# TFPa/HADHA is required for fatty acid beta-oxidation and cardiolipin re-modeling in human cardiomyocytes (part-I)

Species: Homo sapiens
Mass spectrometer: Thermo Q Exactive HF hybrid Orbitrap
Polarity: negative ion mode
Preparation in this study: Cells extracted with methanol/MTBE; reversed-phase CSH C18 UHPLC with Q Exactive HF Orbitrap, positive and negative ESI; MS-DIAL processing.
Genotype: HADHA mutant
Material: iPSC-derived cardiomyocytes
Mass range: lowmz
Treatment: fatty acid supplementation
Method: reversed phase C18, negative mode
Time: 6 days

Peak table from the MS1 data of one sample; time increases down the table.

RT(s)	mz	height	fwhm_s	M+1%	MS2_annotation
2	160.8411	1.3e6	3	-
2	162.8382	1.2e6	3	-
3	232.9752	2.4e6	9	7
3	114.9351	3.2e6	4	3
5	143.9146	2.0e6	10	2
5	158.9382	1.4e6	4	2
5	116.9273	4.0e6	5	-
5	134.8935	2.1e6	6	-
15	146.9649	1.7e6	12	-
17	146.9649	2.0e6	6	-
22	197.8073	2.5e7	2	-
22	195.8103	2.1e7	3	-
22	162.8414	4.3e6	1	-
22	164.8383	4.2e6	1	-
22	153.8675	3.0e6	3	-
22	166.8347	2.1e6	2	11
22	155.8646	2.0e6	3	-
22	119.9458	1.1e6	3	-
22	360.2393	3.1e7	2	19
22	134.8935	1.6e7	2	-
22	160.8410	8.6e6	2	-
22	162.8381	8.0e6	2	-
22	358.2237	7.3e6	2	20
22	218.8167	5.0e6	1	-
22	136.8905	5.0e6	2	-
22	356.2080	4.9e6	3	19
22	332.2079	4.8e6	2	20
22	220.8138	4.7e6	2	-
22	330.1923	3.9e6	2	18
22	316.2128	3.0e6	2	16
22	314.1974	2.8e6	2	20
22	376.2341	2.3e6	2	20
22	423.2352	2.1e6	1	-
22	135.8936	2.0e6	2	-
22	164.8353	1.9e6	2	-
22	222.8108	1.6e6	2	-
22	374.2184	1.5e6	2	23
22	231.0177	1.4e6	2	-
22	176.8740	1.4e6	2	-
22	304.1767	1.2e6	2	-
22	273.1278	1.1e6	3	-
22	128.0342	1.1e6	3	-
22	218.1030	1.1e6	2	-
23	241.8233	4.8e6	2	-
23	243.8202	3.5e6	2	-
23	199.8806	1.6e6	2	-
23	353.0491	1.6e6	3	22
23	110.9745	1.3e6	2	-
23	333.0915	4.4e6	2	21
23	137.0345	3.4e6	3	5
23	187.0063	2.8e6	2	-
23	192.0481	2.3e6	2	11
23	121.0283	2.1e6	2	-
23	342.2286	1.7e6	2	19
23	513.1549	3.9e6	2	21
23	277.0736	3.4e6	2	10
23	297.0798	1.5e6	2	-
24	215.0322	5.7e7	3	-
24	217.0293	1.9e7	3	-
24	267.0735	1.4e7	2	11
24	325.1842	7.5e6	2	20
24	303.0501	3.4e6	2	12
24	339.1998	3.4e6	2	-
24	311.1687	3.4e6	2	-
24	119.0337	1.7e6	2	-
24	214.0484	1.3e6	3	-
24	227.0540	1.3e6	2	-
24	377.0857	1.1e6	2	-
24	367.1051	2.5e7	2	14
24	179.0553	1.8e7	2	6
24	145.0608	1.2e7	1	-
24	391.2886	1.1e7	2	24
24	239.0770	8.6e6	2	9
24	366.1089	6.3e6	2	-
24	180.0657	3.7e6	2	-
24	135.0301	3.7e6	2	-
24	187.0968	2.7e6	2	-
24	225.0612	2.5e6	3	-
24	113.0232	2.1e6	2	-
24	161.0446	1.9e6	2	-
24	377.2728	1.7e6	3	20
24	114.0548	1.7e6	2	-
24	269.0879	1.6e6	2	-
24	101.0231	1.4e6	2	-
24	143.0338	1.2e6	3	-
25	130.0862	1.7e7	4	6
25	310.1508	2.7e6	2	-
25	141.0158	2.3e8	3	5
25	127.0001	2.5e7	4	4
25	305.0231	2.2e7	1	9
25	223.0196	2.0e7	2	7
25	168.0657	1.6e7	3	9
25	291.0075	8.6e6	1	8
25	387.0262	8.2e6	1	-
25	373.0104	5.7e6	1	10
25	212.0895	4.5e6	2	-
25	209.0039	3.9e6	2	6
25	469.0291	3.0e6	1	-
25	455.0137	2.4e6	1	-
25	358.9949	2.2e6	1	-
25	320.9970	2.0e6	2	-
25	276.9917	1.8e6	2	-
25	150.0550	1.8e6	3	13
25	112.9844	1.4e6	3	-
25	403.0003	1.4e6	2	-
26	171.1018	1.5e6	2	-
26	156.9899	7.1e6	3	5
26	242.1760	3.4e6	3	17	C13H24NO3-
26	130.9430	1.5e6	2	-
27	164.0708	3.0e6	3	13
28	100.9324	2.1e6	3	-
28	112.9844	1.8e6	2	-
30	165.9781	1.9e7	2	8
33	339.2652	1.3e7	2	20
34	146.9649	1.7e6	6	-
35	157.1224	2.7e6	3	10
35	277.1809	1.6e6	3	19
36	265.1480	1.7e6	2	13
37	437.2404	1.3e7	3	23
37	116.9273	3.8e6	2	-
37	158.9745	3.4e6	13	-
38	374.2447	1.5e8	3	22
38	434.2659	1.2e8	3	25
38	420.2505	5.4e7	3	25
38	410.2217	3.0e7	3	22
38	749.4981	5.5e6	2	48
38	785.4749	2.9e6	3	48
38	100.9323	2.3e6	4	-
38	108.5663	1.3e6	3	-
39	116.9273	3.6e6	4	-
39	534.2278	1.1e6	5	40
41	311.1688	4.1e6	3	19
42	273.0923	2.0e6	2	-
42	100.9324	1.3e6	5	-
43	146.9649	1.5e6	5	-
43	239.1585	2.0e6	2	-
43	299.1799	1.1e6	1	-
44	325.1843	7.4e6	1	20
44	354.2651	1.9e6	1	20
44	269.2124	1.4e6	3	18
44	390.2400	5.2e6	2	-
44	339.1999	1.4e6	3	-
44	293.1794	1.2e6	1	-
46	146.9649	1.6e6	5	-
53	116.9273	1.5e6	6	-
54	146.9649	1.5e6	6	-
56	116.9273	1.5e6	2	-
57	158.9745	2.2e6	12	-
57	146.9649	1.4e6	10	-
57	212.0836	1.8e6	3	-
58	100.9324	1.3e6	2	-
60	116.9273	1.3e6	3	-
60	100.9324	1.3e6	2	-
63	116.9273	1.5e6	4	-
64	141.0159	3.6e6	2	-
65	100.9324	1.3e6	3	-
68	116.9273	1.4e6	2	-
69	146.9649	1.4e6	8	-
69	116.9274	1.4e6	3	-
70	528.2735	1.3e6	4	27
73	464.2783	1.2e7	4	25
73	158.9745	3.1e6	12	-
73	100.9324	1.9e6	7	-
73	116.9273	1.5e6	3	-
75	100.9324	1.7e6	4	-
79	158.9745	2.7e6	15	-
79	146.9649	1.5e6	20	-
79	100.9324	1.7e6	3	-
80	205.1593	2.4e6	5	17
80	554.3466	1.5e6	4	29
83	100.9324	1.7e6	7	-
87	227.2013	4.2e6	4	17
91	100.9324	1.6e6	4	-
91	116.9273	1.4e6	4	-
92	141.0160	3.6e6	2	-
96	116.9274	1.1e6	3	-
97	100.9324	1.9e6	8	-
97	116.9273	1.3e6	3	-
100	554.3467	2.4e6	4	31
100	568.3624	8.6e6	4	31
100	253.2172	3.6e6	5	19	C16H29O2-
103	303.2330	2.0e7	4	22
103	100.9324	1.9e6	5	-
105	141.0160	3.6e6	2	-
108	158.9745	3.5e6	10	-
108	329.1911	5.9e6	3	25
108	241.2171	2.5e6	3	16
109	116.9275	1.3e6	2	-
111	279.2329	1.4e7	4	20
111	158.9745	4.0e6	6	-
111	100.9324	2.7e6	9	-
111	116.9273	1.4e6	5	-
115	329.2487	2.0e6	4	25
115	116.9273	1.3e6	7	-
115	437.2910	1.2e6	4	25
116	116.9273	1.2e6	1	-
123	158.9745	3.3e6	9	-
123	582.3783	1.1e6	3	29	LPC 18:0, C26H54NO7P [M+CH3COO]-
124	100.9324	2.0e6	3	-
125	146.9649	1.6e6	38	-
128	305.2487	2.2e6	4	21
129	100.9324	2.1e6	2	-
131	116.9273	1.4e6	3	-
133	100.9324	3.3e6	4	-
133	116.9273	1.4e6	2	-
133	158.9745	5.1e6	6	-
134	255.2328	4.4e8	3	17
134	258.2515	7.3e7	4	17
134	511.4732	4.6e6	2	33
134	337.2361	4.0e6	3	16
134	301.2384	3.1e6	3	20	C17H33O4-
134	323.2203	1.8e6	3	20
135	158.9745	4.8e6	6	-
136	305.2486	1.6e7	3	24	C20H34O2 [M-H]-
136	100.9324	3.5e6	4	-
137	100.9324	2.8e6	2	-
139	405.2226	1.2e6	4	30
144	100.9324	4.3e6	3	-
145	116.9273	3.6e6	2	-
146	100.9324	4.6e6	2	-
146	367.2440	4.0e6	4	21
146	331.2646	3.2e6	3	29
146	340.2857	2.9e6	3	23
146	316.2412	1.4e6	3	21
147	415.2622	1.4e6	3	23
147	281.2486	8.2e7	3	20
147	100.9324	5.2e6	3	-
147	115.9195	1.4e6	5	-
147	439.3066	1.2e6	3	27
148	339.2329	6.6e6	3	27
154	415.3068	1.8e6	3	25
158	146.9649	1.6e6	29	-
162	415.3067	1.2e6	4	24
163	100.9324	2.6e6	6	-
163	116.9275	1.2e6	2	-
163	269.2487	2.9e6	4	17
169	100.9324	2.7e6	5	-
170	403.3066	8.7e6	3	25
170	389.2911	3.1e6	3	23
175	242.1760	1.2e6	3	19	C13H24NO3-
177	403.3064	1.2e8	3	24
177	389.2910	3.9e7	3	23
177	379.2621	1.4e7	3	22
177	100.9323	5.2e6	4	-
177	367.2441	3.5e6	4	24
177	269.2486	1.8e6	3	21
177	116.9273	1.6e6	6	-
177	100.8263	1.4e6	3	-
181	333.2800	5.3e6	3	25
183	116.9273	1.1e6	2	-
185	158.9745	1.0e7	16	-
185	115.9194	1.7e6	2	-
186	443.3017	2.4e6	4	34
187	283.2641	8.7e8	2	20
187	457.3172	3.6e7	3	28
187	367.2440	1.8e7	3	21
187	433.2725	1.7e7	3	21
187	365.2672	1.2e7	3	24
187	567.5361	9.3e6	2	43
187	100.9323	7.7e6	5	-
187	615.5393	7.6e6	2	41
187	329.2698	7.6e6	3	19	C19H37O4-
187	589.5182	5.1e6	2	34	C36H70NaO4-
187	351.2516	4.0e6	3	19	C19H36NaO4-
187	116.9273	3.1e6	4	-
187	394.2629	2.6e6	4	20
187	491.3596	1.7e6	7	-
187	681.5681	1.7e6	3	38
187	468.3152	1.6e6	2	27
187	447.2705	1.4e6	3	15
187	671.5217	1.3e6	2	36
187	379.2519	1.2e6	3	-
187	341.2226	1.2e6	3	20
187	281.2485	1.1e6	4	-
187	101.9325	1.1e6	8	-
188	449.3125	1.3e6	7	23
188	100.9325	6.1e6	3	-
188	159.9746	1.3e6	9	-
189	100.9324	5.6e6	4	-
190	116.9273	1.4e6	4	-
192	309.2800	5.0e6	3	20
194	417.3224	4.6e6	2	26
194	403.3066	1.4e6	3	27
194	100.9324	4.0e6	3	-
194	146.9649	1.3e6	8	-
197	116.9273	1.5e6	7	-
198	313.0786	2.2e6	2	-
198	146.9649	1.3e6	4	-
199	946.3497	2.0e6	4	49
200	449.3125	2.0e6	4	31
200	919.3316	1.9e6	3	60
200	329.1911	1.9e6	3	27
200	127.0001	1.8e6	7	-
200	943.3759	3.9e7	2	58
200	391.2886	2.4e7	3	23
200	377.2728	1.8e7	2	23
200	929.3606	1.4e7	2	57
200	255.2329	6.9e6	5	18
200	505.3754	5.2e6	3	35
200	463.3284	4.1e6	3	34
200	491.3596	2.8e6	4	33
200	104.8203	1.5e6	2	-
200	433.3355	1.4e6	3	27
200	419.3199	1.3e6	3	20
201	335.2956	1.5e6	2	27
204	297.2798	1.7e6	3	20
204	367.2441	1.2e6	35	23
204	116.9273	1.2e6	10	-
205	100.9324	4.2e6	5	-
211	146.9649	1.2e6	20	-
215	116.9273	1.3e6	10	-
215	115.9195	1.1e6	6	-
218	115.9195	1.2e6	9	-
219	100.9324	4.3e6	14	-
219	769.5037	3.3e6	3	54	PG 36:4, C42H75O10P [M-H]-
219	793.5039	2.0e6	5	48	PG 38:6, C44H75O10P [M-H]-
220	165.0400	1.9e6	2	-
220	311.2957	7.0e6	3	23
225	100.9324	4.2e6	4	-
228	158.9745	7.5e6	31	-
228	100.9323	4.8e6	3	-
228	819.5197	4.1e6	3	48	PG 40:7, C46H77O10P [M-H]-
228	1151.7070	1.6e6	2	58
228	115.9195	1.2e6	11	-
230	116.9273	1.1e6	12	-
232	745.5039	3.4e6	3	44	PG 34:2, C40H75O10P [M-H]-
233	795.5194	4.6e6	4	46	PG 38:5, C44H77O10P [M-H]-
235	158.9745	6.7e6	35	-
235	100.9324	4.5e6	7	-
235	821.5352	3.2e6	3	50	PG 40:6, C46H79O10P [M-H]-
236	115.9195	1.1e6	6	-
236	771.5193	2.0e7	3	47
236	134.8935	1.1e6	3	-
240	857.5200	1.3e7	4	49
241	134.8935	1.6e6	4	-
243	491.3597	3.9e6	8	-
243	883.5357	2.9e7	3	53
243	833.5202	2.6e6	4	46	PI 34:2, C43H79O13P [M-H]-
243	821.5352	1.7e6	3	48	PG 40:6, C46H79O10P [M-H]-
244	165.0400	2.0e6	2	-
245	797.5351	3.5e6	4	50	PG 38:4, C44H79O10P [M-H]-
245	239.0594	3.1e6	3	-
245	100.9324	4.0e6	5	-
246	115.9195	1.2e6	11	-
246	859.5355	3.0e6	4	51	PI 36:3, C45H81O13P [M-H]-
249	100.9324	4.1e6	2	-
249	759.5670	1.3e6	3	38	C39H77N2O6P [M+CH3COO]-
250	409.3114	3.9e6	3	30
250	449.3126	1.9e6	26	33
251	505.3755	5.8e6	4	36
251	927.3816	4.5e6	3	61
251	797.5352	4.4e6	3	48	PG 38:4, C44H79O10P [M-H]-
251	329.1911	4.4e6	3	28
251	555.1710	4.1e6	3	31
251	463.3285	3.4e6	4	35
251	913.3658	1.5e6	3	67
251	903.3368	1.1e6	3	58
251	747.5196	9.6e6	3	46	PG 34:1, C40H77O10P [M-H]-
251	515.3955	4.1e6	3	33
251	146.9649	3.0e6	4	-
251	823.5510	2.3e6	3	50	PG 40:5, C46H81O10P [M-H]-
251	127.0001	1.2e6	10	-
251	367.2441	1.1e6	10	20
253	100.9324	4.4e6	4	-
253	445.3691	1.2e6	3	38
256	773.5350	3.6e7	3	46	C42H79O10P [M-H]-
257	134.8935	1.8e6	4	-
257	100.9324	3.9e6	6	-
257	339.3268	3.1e6	3	23
259	365.3425	1.1e6	3	23
259	859.5357	6.3e6	4	54	PI 36:3, C45H81O13P [M-H]-
260	809.5200	1.6e6	4	61	PI 32:0, C41H79O13P [M-H]-
261	100.9324	3.4e6	3	-
261	799.5510	1.9e6	4	47	PG 38:3, C44H81O10P [M-H]-
261	788.5464	1.2e6	4	48
263	100.9324	2.9e6	8	-
264	834.5307	2.3e6	4	-
265	835.5357	1.1e7	4	48	PI 34:1, C43H81O13P [M-H]-
265	134.8935	1.3e6	2	-
267	885.5512	6.1e7	5	53
267	985.4765	1.3e6	5	75
269	838.5576	1.3e6	9	50	PC 36:5, C44H78NO8P [M+CH3COO]-
269	721.5041	1.3e6	4	34	PG 32:0, C38H75O10P [M-H]-
270	911.5670	2.3e6	4	55	PI 40:5, C49H85O13P [M-H]-
271	747.5195	1.8e7	4	45	PG 34:1, C40H77O10P [M-H]-
271	861.5512	5.5e6	8	51	PI 36:2, C45H83O13P [M-H]-
271	491.3597	5.4e6	16	33
271	810.5305	5.1e6	4	53
271	239.0594	3.3e6	3	-
271	760.5145	1.9e6	9	42	PS 34:1, C40H76NO10P [M-H]-
271	313.0785	1.7e6	3	-
271	825.5672	1.4e6	4	-	PG 40:4, C46H83O10P [M-H]-
271	847.4447	1.2e6	4	53
273	836.5458	6.5e6	5	51	PS 40:5, C46H80NO10P [M-H]-
273	840.5772	1.3e6	4	51
274	158.9745	3.3e6	5	-
275	134.8935	1.7e6	4	-
275	786.5304	4.4e6	6	48	PS 36:2, C42H78NO10P [M-H]-
278	761.5826	5.4e7	2	46
278	747.5672	1.3e7	3	47
